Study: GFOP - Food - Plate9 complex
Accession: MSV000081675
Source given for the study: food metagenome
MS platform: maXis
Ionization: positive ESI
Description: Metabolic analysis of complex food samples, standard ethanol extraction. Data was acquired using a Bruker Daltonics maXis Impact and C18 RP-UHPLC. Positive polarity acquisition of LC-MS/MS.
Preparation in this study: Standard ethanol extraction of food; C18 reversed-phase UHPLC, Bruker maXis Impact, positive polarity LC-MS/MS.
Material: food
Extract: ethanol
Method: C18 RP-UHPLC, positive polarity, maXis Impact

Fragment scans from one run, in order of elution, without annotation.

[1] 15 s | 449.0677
<peaks>
{120.9651, 4%}
{150.9764, 2%}
{185.0410, 17%}
{192.9890, 3%}
{203.0525, 41%}
{204.0547, 3%}
{365.1055, 100%}
{366.1066, 11%}
{367.1074, 3%}
{381.0805, 24%}
{382.0857, 4%}
{383.0857, 2%}
</peaks>

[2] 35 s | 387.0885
<peaks>
{135.0018, 100%}
{136.0052, 3%}
{138.0645, 8%}
{181.0715, 32%}
{182.0760, 3%}
{203.0529, 3%}
{207.0235, 97%}
{208.0260, 4%}
{220.1178, 3%}
{261.0547, 5%}
{273.0479, 3%}
</peaks>

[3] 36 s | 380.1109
<peaks>
{110.0718, 2%}
{138.0659, 14%}
{163.0599, 4%}
{181.0711, 100%}
{182.0749, 13%}
{201.1241, 4%}
{202.0451, 4%}
{203.0538, 52%}
{219.0224, 2%}
{221.0618, 10%}
{237.0296, 12%}
{255.0401, 22%}
{256.0402, 2%}
{273.0497, 59%}
{274.0493, 7%}
{291.0643, 2%}
{374.0929, 2%}
</peaks>

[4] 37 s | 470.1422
<peaks>
{138.0648, 7%}
{181.0713, 100%}
{182.0727, 8%}
{218.0573, 2%}
{219.0194, 3%}
{237.0276, 7%}
{242.0990, 4%}
{255.0395, 12%}
{273.0497, 33%}
{274.0536, 3%}
{275.1042, 3%}
{289.1249, 6%}
{291.0623, 4%}
{399.0834, 8%}
{403.1082, 4%}
{405.1013, 3%}
{417.0935, 53%}
{418.0976, 11%}
{421.1110, 3%}
{423.1145, 3%}
{435.1054, 6%}
{436.1095, 2%}
{467.1571, 7%}
{468.1590, 3%}
</peaks>

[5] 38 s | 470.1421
<peaks>
{138.0642, 8%}
{181.0713, 100%}
{182.0738, 9%}
{219.0159, 2%}
{237.0301, 4%}
{242.1005, 3%}
{255.0380, 8%}
{273.0496, 29%}
{274.0497, 3%}
{289.1229, 4%}
{374.0911, 2%}
{399.0832, 10%}
{400.0806, 3%}
{403.1076, 4%}
{405.0992, 3%}
{417.0934, 38%}
{418.0969, 9%}
{435.1031, 5%}
{467.1576, 5%}
</peaks>

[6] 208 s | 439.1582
<peaks>
{103.0396, 5%}
{127.0384, 6%}
{145.0472, 9%}
{351.1255, 5%}
{437.2348, 17%}
{439.1568, 100%}
</peaks>

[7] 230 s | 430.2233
<peaks>
{123.0435, 9%}
{140.1411, 5%}
{147.0471, 4%}
{163.0755, 15%}
{164.0786, 2%}
{165.0555, 6%}
{191.0697, 55%}
{192.0744, 5%}
{193.0827, 5%}
{204.1023, 4%}
{260.1644, 12%}
{271.0575, 11%}
{278.1755, 100%}
{279.1777, 16%}
{290.1749, 3%}
{325.1046, 3%}
{343.1179, 2%}
{412.2148, 7%}
{430.2221, 35%}
</peaks>

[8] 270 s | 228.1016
<peaks>
{107.0490, 32%}
{121.0739, 21%}
{122.0833, 100%}
{123.0898, 33%}
{135.0916, 8%}
{214.1070, 4%}
</peaks>

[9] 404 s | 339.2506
<peaks>
{337.1055, 3%}
{337.2113, 6%}
{339.2519, 100%}
</peaks>

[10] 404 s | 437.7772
<peaks>
{86.0958, 6%}
{124.9993, 8%}
{181.0213, 3%}
{184.0728, 100%}
{185.0761, 7%}
{240.0989, 6%}
{247.0859, 3%}
{319.1943, 3%}
{337.2046, 21%}
{338.2084, 4%}
{355.2160, 44%}
{356.2206, 8%}
{371.0585, 3%}
{373.1596, 2%}
{373.2242, 76%}
{374.2306, 17%}
{375.2268, 2%}
{377.2159, 4%}
{391.2377, 26%}
{392.2409, 8%}
</peaks>

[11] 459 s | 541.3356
<peaks>
{104.1066, 12%}
{146.9803, 3%}
{184.0679, 6%}
{316.0857, 2%}
{339.2151, 2%}
{341.3074, 5%}
{373.2054, 3%}
{487.2809, 26%}
{506.3591, 6%}
{541.3369, 100%}
</peaks>

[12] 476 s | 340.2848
<peaks>
{81.0683, 8%}
{83.0872, 5%}
{93.0718, 3%}
{95.0852, 20%}
{97.1001, 8%}
{105.0683, 3%}
{109.1013, 15%}
{119.0859, 7%}
{121.0995, 6%}
{123.0800, 4%}
{123.1179, 8%}
{125.0906, 4%}
{133.0989, 11%}
{135.1158, 4%}
{137.0938, 10%}
{142.1579, 43%}
{143.1601, 4%}
{147.1138, 8%}
{151.1123, 4%}
{154.1223, 24%}
{161.1351, 5%}
{163.1474, 4%}
{172.1337, 25%}
{227.1229, 3%}
{231.0900, 3%}
{245.2264, 8%}
{262.2509, 6%}
{263.2356, 12%}
{280.2633, 68%}
{281.2671, 13%}
{282.2689, 3%}
{283.2622, 5%}
{298.2731, 100%}
{299.2798, 21%}
{322.2742, 8%}
{340.2860, 76%}
</peaks>
